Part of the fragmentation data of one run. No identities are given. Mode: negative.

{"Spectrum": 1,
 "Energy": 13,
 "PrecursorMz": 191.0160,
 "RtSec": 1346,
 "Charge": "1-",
 "mz": [175.0397, 149.9906, 149.0215, 147.0217, 103.0007],
 "intensity": [62, 95, 20, 14, 100]}

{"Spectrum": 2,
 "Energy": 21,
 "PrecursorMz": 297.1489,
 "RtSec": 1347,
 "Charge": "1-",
 "mz": [297.1494, 257.9988, 209.0389, 198.0338, 197.0229, 196.9938, 184.0167, 183.0085, 124.0329, 119.0451],
 "intensity": [100, 4, 4, 3, 8, 4, 28, 51, 5, 6]}

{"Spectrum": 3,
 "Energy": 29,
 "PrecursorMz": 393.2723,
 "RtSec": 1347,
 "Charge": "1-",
 "mz": [339.1947, 311.1689, 292.9800, 289.9834, 272.9916, 244.9960, 225.0567, 183.0105, 110.8955, 108.8986],
 "intensity": [100, 36, 42, 42, 39, 44, 37, 39, 64, 84]}

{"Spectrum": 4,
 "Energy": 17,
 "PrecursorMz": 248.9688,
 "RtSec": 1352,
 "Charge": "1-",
 "mz": [248.9685, 207.0014, 205.1619, 203.0164, 127.1403, 123.0204],
 "intensity": [100, 2, 1, 1, 1, 1]}

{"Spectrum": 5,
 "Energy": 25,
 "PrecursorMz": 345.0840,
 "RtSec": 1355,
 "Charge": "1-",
 "mz": [275.0724, 257.9370, 248.9687, 222.9934, 190.9856, 144.0820, 142.9882, 126.0003, 119.0144, 115.0510],
 "intensity": [15, 26, 78, 17, 13, 15, 18, 15, 100, 21]}

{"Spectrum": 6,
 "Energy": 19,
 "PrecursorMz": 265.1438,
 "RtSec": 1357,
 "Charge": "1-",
 "mz": [265.1434, 222.0629, 206.9847, 186.0851, 182.9854, 167.9901, 149.0209, 132.1313, 132.1157, 100.0836],
 "intensity": [100, 6, 4, 2, 3, 3, 5, 3, 5, 3]}

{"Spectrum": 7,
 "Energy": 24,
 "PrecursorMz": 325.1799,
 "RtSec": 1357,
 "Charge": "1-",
 "mz": [325.1797, 238.0474, 209.0440, 197.0208, 186.0157, 184.0156, 183.0084, 127.9898, 119.0480, 119.0368],
 "intensity": [100, 7, 4, 6, 4, 10, 49, 3, 4, 4]}

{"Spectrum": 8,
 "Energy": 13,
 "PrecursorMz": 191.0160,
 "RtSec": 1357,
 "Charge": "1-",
 "mz": [191.0144, 178.0933, 175.0415, 147.0428, 136.0138, 129.0160, 109.0077, 103.0005],
 "intensity": [8, 13, 26, 14, 9, 6, 5, 100]}

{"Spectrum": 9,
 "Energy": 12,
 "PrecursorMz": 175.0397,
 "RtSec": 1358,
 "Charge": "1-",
 "mz": [175.0403, 146.0114, 145.0286, 133.0241, 121.0126, 119.0143, 112.9998, 109.0075, 104.9954, 100.9977],
 "intensity": [100, 4, 4, 13, 6, 33, 4, 5, 7, 13]}

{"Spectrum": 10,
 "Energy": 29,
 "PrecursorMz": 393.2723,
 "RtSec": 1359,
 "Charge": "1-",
 "mz": [339.1970, 328.1825, 300.9879, 268.0211, 246.0203, 227.1979, 202.0502, 193.9812, 110.8959, 108.8996],
 "intensity": [60, 39, 43, 49, 47, 36, 48, 44, 88, 100]}

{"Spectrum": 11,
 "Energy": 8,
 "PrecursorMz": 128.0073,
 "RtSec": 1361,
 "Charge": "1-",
 "mz": [128.0090],
 "intensity": [100]}

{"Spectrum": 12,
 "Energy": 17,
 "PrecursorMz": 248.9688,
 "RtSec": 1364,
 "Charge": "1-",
 "mz": [248.9690, 236.2453, 154.0455, 124.0072],
 "intensity": [100, 1, 1, 1]}

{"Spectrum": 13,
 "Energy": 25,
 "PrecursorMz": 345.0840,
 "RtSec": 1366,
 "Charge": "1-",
 "mz": [306.9946, 291.0928, 287.9870, 248.9682, 209.0754, 191.9878, 125.0563, 119.0140, 118.0280, 110.8953],
 "intensity": [14, 20, 14, 100, 12, 12, 11, 59, 12, 18]}

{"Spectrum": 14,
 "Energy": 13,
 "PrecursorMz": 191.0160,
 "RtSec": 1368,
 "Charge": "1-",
 "mz": [175.0396, 173.0072, 151.0386, 149.9877, 142.9879, 128.9883, 126.9944, 119.0138, 104.0025, 103.0001],
 "intensity": [28, 13, 12, 18, 31, 11, 9, 17, 21, 100]}

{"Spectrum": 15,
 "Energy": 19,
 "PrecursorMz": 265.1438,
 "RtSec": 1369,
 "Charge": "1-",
 "mz": [265.1420, 261.9596, 244.9808, 221.1023, 193.0022, 179.1403, 178.9890, 145.0271, 128.9942, 114.0116],
 "intensity": [100, 1, 7, 2, 3, 4, 8, 4, 5, 6]}

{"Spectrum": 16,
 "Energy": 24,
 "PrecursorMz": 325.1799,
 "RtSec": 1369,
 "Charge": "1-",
 "mz": [325.1792, 238.0464, 197.0263, 185.0170, 184.0130, 183.0087, 182.9786, 169.9999, 119.0462, 119.0304],
 "intensity": [100, 4, 4, 3, 9, 51, 3, 3, 5, 3]}

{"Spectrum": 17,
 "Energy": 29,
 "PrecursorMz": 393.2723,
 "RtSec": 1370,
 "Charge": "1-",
 "mz": [339.1937, 311.1611, 306.9559, 272.0091, 264.9344, 217.0048, 197.0129, 126.0162, 110.8971, 108.9002],
 "intensity": [100, 99, 43, 60, 44, 60, 39, 51, 55, 39]}

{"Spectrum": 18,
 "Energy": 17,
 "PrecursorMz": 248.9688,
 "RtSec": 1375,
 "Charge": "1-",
 "mz": [248.9681, 222.0266, 189.9733, 121.0395, 103.0034],
 "intensity": [100, 1, 1, 2, 2]}

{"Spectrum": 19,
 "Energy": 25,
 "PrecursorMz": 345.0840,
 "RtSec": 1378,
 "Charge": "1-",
 "mz": [345.0878, 328.9398, 268.9762, 248.9685, 245.0931, 192.0124, 134.9949, 133.0458, 119.0146, 102.0269],
 "intensity": [13, 12, 13, 100, 17, 14, 14, 19, 63, 15]}

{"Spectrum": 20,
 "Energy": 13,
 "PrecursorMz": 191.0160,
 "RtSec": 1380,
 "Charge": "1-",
 "mz": [175.0397, 170.9821, 144.9854, 144.0018, 113.0211, 103.0006],
 "intensity": [64, 19, 18, 6, 6, 100]}

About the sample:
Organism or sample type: Homo sapiens
Acquired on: Agilent 6550 QTOF
Method: HILIC negative mode
Clinical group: unexplained infertility
Material: follicular fluid
Sample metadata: sample source: Follicular fluid; fertility status: UI
Title: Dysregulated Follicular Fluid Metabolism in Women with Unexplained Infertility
